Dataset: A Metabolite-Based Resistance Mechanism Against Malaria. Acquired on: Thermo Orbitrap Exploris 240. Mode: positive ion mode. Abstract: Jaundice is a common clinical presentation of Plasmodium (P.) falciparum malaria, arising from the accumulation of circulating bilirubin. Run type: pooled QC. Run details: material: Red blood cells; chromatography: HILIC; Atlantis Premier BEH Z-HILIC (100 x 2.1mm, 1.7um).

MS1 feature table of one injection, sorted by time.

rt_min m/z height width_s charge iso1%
6.05 70.0649 4.3e4 10 - -
6.07 184.9852 4.8e5 10 - -
6.07 372.0806 6.0e4 8 - -
6.07 373.0783 5.1e4 14 - -
6.08 273.1207 9.5e4 10 - -
6.08 339.1462 6.7e4 20 - -
6.08 230.1859 4.4e4 14 - -
6.08 98.0711 4.2e4 39 - -
6.08 182.1900 4.1e4 18 - -
6.08 301.2045 4.1e4 57 - -
6.08 198.1485 3.7e4 35 - -
6.10 236.1682 3.6e5 12 1 10
6.10 358.2331 1.4e5 7 - -
6.10 257.1468 1.2e5 12 - -
6.10 758.2201 3.8e4 57 - -
6.11 118.0944 1.3e5 6 - -
6.11 118.0683 1.3e5 8 - -
6.11 158.0399 8.7e4 15 - -
6.11 118.0721 8.5e4 8 - -
6.11 118.0736 5.3e4 14 - -
6.13 118.0746 8.3e4 9 - -
6.13 118.1073 4.1e4 18 - -
6.14 305.2065 7.4e4 8 - -
6.14 212.1488 4.5e4 28 - -
6.14 178.1367 4.5e4 5 - -
6.14 151.0350 4.2e4 28 - -
6.16 118.0698 8.1e4 7 - -
6.16 241.1447 5.8e4 7 - -
6.18 130.1588 3.4e5 33 - -
6.18 60.0555 2.5e5 4 - -
6.18 215.1386 6.8e4 8 - -
6.18 190.1070 4.9e4 10 - -
6.18 218.1383 4.2e4 8 - -
6.18 84.0805 3.7e4 23 - -
6.21 184.9852 5.0e5 7 1 9
6.21 383.1377 4.5e5 8 1 16
6.21 138.0546 1.8e5 3 - -
6.21 189.1251 7.1e4 7 - -
6.21 364.3416 4.7e4 45 - -
6.21 721.5052 4.2e4 12 - -
6.22 88.0755 1.7e5 31 - -
6.22 188.1226 1.3e5 8 - -
6.22 233.0782 7.4e4 63 - -
6.22 160.0965 4.9e4 8 - -
6.24 188.1234 1.5e5 4 - -
6.24 193.0200 1.5e5 9 - -
6.24 162.0758 7.4e4 13 - -
6.24 61.0588 6.4e4 10 - -
6.24 189.1335 6.4e4 9 - -
6.24 188.1349 5.1e4 6 - -
6.24 224.1277 4.1e4 10 - -
6.25 188.1322 1.8e5 8 - -
6.25 241.1606 1.0e5 13 - -
6.25 614.2704 7.2e4 13 1 30
6.25 176.1331 7.2e4 5 - -
6.27 60.0555 4.3e5 8 - -
6.27 133.0315 2.7e5 11 1 6
6.27 72.0806 1.2e5 14 - -
6.27 251.9831 6.4e4 9 - -
6.27 61.0525 5.5e4 8 - -
6.27 361.0423 4.4e4 8 - -
6.27 355.0283 4.1e4 10 - -
6.27 241.1647 4.1e4 8 - -
6.27 155.0748 3.9e4 9 - -
6.28 195.1225 3.6e5 49 - -
6.28 192.1227 2.5e5 13 - -
6.28 79.0210 2.3e5 9 - -
6.28 190.1434 2.1e5 10 - -
6.28 104.0526 1.4e5 12 - -
6.28 278.1164 1.2e5 9 - -
6.28 138.0483 1.1e5 10 - -
6.28 389.3116 1.1e5 8 1 33
6.28 155.0685 9.1e4 9 - -
6.28 158.0676 8.9e4 11 - -
6.28 176.1317 8.7e4 7 - -
6.28 241.1462 7.9e4 14 - -
6.28 176.1221 7.9e4 7 - -
6.28 109.0631 7.2e4 8 - -
6.28 208.0998 7.2e4 9 - -
6.28 166.0859 5.8e4 80 - -
6.28 218.0938 4.3e4 11 - -
6.28 212.1278 4.0e4 9 - -
6.30 170.1173 2.5e5 9 - -
6.30 258.1267 7.0e4 11 - -
6.30 203.2226 6.3e4 11 - -
6.30 227.1170 4.1e4 7 - -
6.31 170.0922 4.5e4 9 - -
6.33 202.1434 9.7e4 18 - -
6.33 388.3164 8.1e4 35 - -
6.33 276.1549 6.9e4 22 - -
6.33 172.0941 6.1e4 10 - -
6.33 177.1249 4.1e4 8 - -
6.33 70.0650 3.8e4 19 - -
6.36 174.1122 1.3e5 11 - -
6.36 145.1333 8.7e4 14 - -
6.38 194.1171 4.1e5 30 - -
6.38 145.1081 5.5e4 10 - -
6.39 90.0547 2.0e5 365 - -
6.39 84.0806 4.9e4 26 - -
6.41 146.1123 1.2e5 8 - -
6.41 146.1244 6.0e4 9 - -
6.41 146.1094 5.3e4 12 - -
6.44 132.1017 4.4e5 6 - -
6.44 251.0692 3.4e5 14 1 10
6.44 87.0439 1.0e5 8 - -
6.45 203.1387 3.8e4 13 - -
6.47 146.1142 3.2e5 6 1 8
6.47 186.1121 1.7e5 5 - -
6.47 476.2496 1.3e5 7 1 19
6.48 188.1224 6.0e4 8 - -
6.48 334.9114 5.0e4 24 - -
6.48 188.1234 4.8e4 6 - -
6.48 125.9860 4.3e4 96 - -
6.52 223.0307 4.2e5 11 1 7
6.52 186.9807 2.5e5 52 - -
6.52 214.1435 9.3e4 21 - -
6.52 185.9885 4.3e4 11 - -
6.55 240.1802 9.0e4 29 - -
6.55 117.1020 4.4e4 43 - -
6.56 79.0210 2.0e5 36 - -
6.56 393.3385 9.2e4 20 1 29
6.58 132.1017 3.9e5 6 - -
6.59 186.1122 4.8e5 9 1 10
6.59 130.1588 4.4e5 23 - -
6.61 97.0758 1.1e5 52 - -
6.61 115.0864 6.4e4 20 - -
6.62 241.1623 8.7e4 41 - -
6.62 118.1224 4.1e4 42 - -
6.64 132.1017 3.8e5 11 - -
6.64 113.1071 2.4e5 62 1 10
6.65 194.1172 5.0e5 22 - -
6.65 200.1278 8.4e4 15 - -
6.67 232.1095 2.1e5 8 1 14
6.67 214.2526 4.2e4 46 - -
6.69 230.1132 1.1e5 13 - -
6.69 233.1492 5.1e4 7 - -
6.70 241.1465 9.4e4 32 - -
6.70 158.1173 8.7e4 11 - -
6.70 176.1220 5.8e4 6 - -
6.70 272.2328 3.7e4 20 - -
6.72 242.1514 9.7e4 86 - -
6.72 375.3211 8.2e4 23 - -
6.73 177.1249 4.4e4 8 - -
6.73 172.0965 4.3e4 10 - -
6.73 230.1383 3.9e4 10 - -
6.75 168.1129 5.6e4 11 - -
6.75 212.1060 5.6e4 12 - -
6.75 117.0544 4.5e4 6 - -
6.75 174.9565 4.3e4 31 - -
6.76 278.1165 2.8e5 8 1 11
6.76 346.1968 5.9e4 6 - -
6.76 708.5105 5.8e4 11 - -
6.76 189.9873 5.8e4 8 - -
6.76 217.1543 5.1e4 8 - -
6.76 174.0135 4.3e4 8 - -
6.76 205.9613 3.6e4 6 - -
6.78 273.9990 8.7e4 6 - -
6.78 89.1071 4.9e4 33 - -
6.78 176.1238 4.5e4 6 - -
6.79 168.0686 1.3e5 33 - -
6.79 241.1479 8.0e4 14 - -
6.79 141.9933 3.9e4 98 - -
6.81 148.0966 9.2e4 12 - -
6.82 84.0806 1.7e5 5 - -
6.84 76.0940 4.2e5 6 - -
6.84 202.0529 3.5e5 10 1 9
6.84 182.0784 2.8e5 4 - -
6.84 160.0918 6.2e4 4 - -
6.84 368.2192 5.4e4 15 - -
6.86 146.1173 4.4e5 15 - -
6.86 175.9543 6.5e4 38 - -
6.86 162.9671 5.0e4 85 - -
6.86 310.0617 5.0e4 11 - -
6.86 328.1385 4.8e4 12 - -
6.86 294.0879 4.3e4 8 - -
6.87 276.1549 1.9e5 16 - -
6.87 182.1172 7.6e4 10 - -
6.89 261.0376 1.0e5 10 - -
6.89 104.0704 9.8e4 17 - -
6.89 447.3421 7.7e4 11 1 27
6.89 291.0844 6.7e4 8 - -
6.89 345.1088 5.5e4 8 - -
6.89 304.0824 5.1e4 6 - -
6.89 421.1610 4.8e4 7 - -
6.89 216.9808 4.6e4 21 - -
6.90 144.9566 1.8e5 89 - -
6.90 220.0110 1.3e5 10 - -
6.90 242.9908 1.3e5 8 - -
6.90 122.0994 1.2e5 9 - -
6.90 101.0595 1.0e5 6 - -
6.90 284.0174 8.1e4 8 - -
6.90 274.0354 7.5e4 7 - -
6.90 588.2111 7.1e4 15 - -
6.90 733.2543 6.9e4 9 1 54
6.90 258.9648 6.5e4 9 - -
6.90 190.9791 5.8e4 60 - -
6.90 263.0330 5.2e4 9 - -
6.90 433.1610 5.1e4 7 - -
6.90 262.0354 4.9e4 7 - -
6.90 443.1432 4.6e4 6 - -
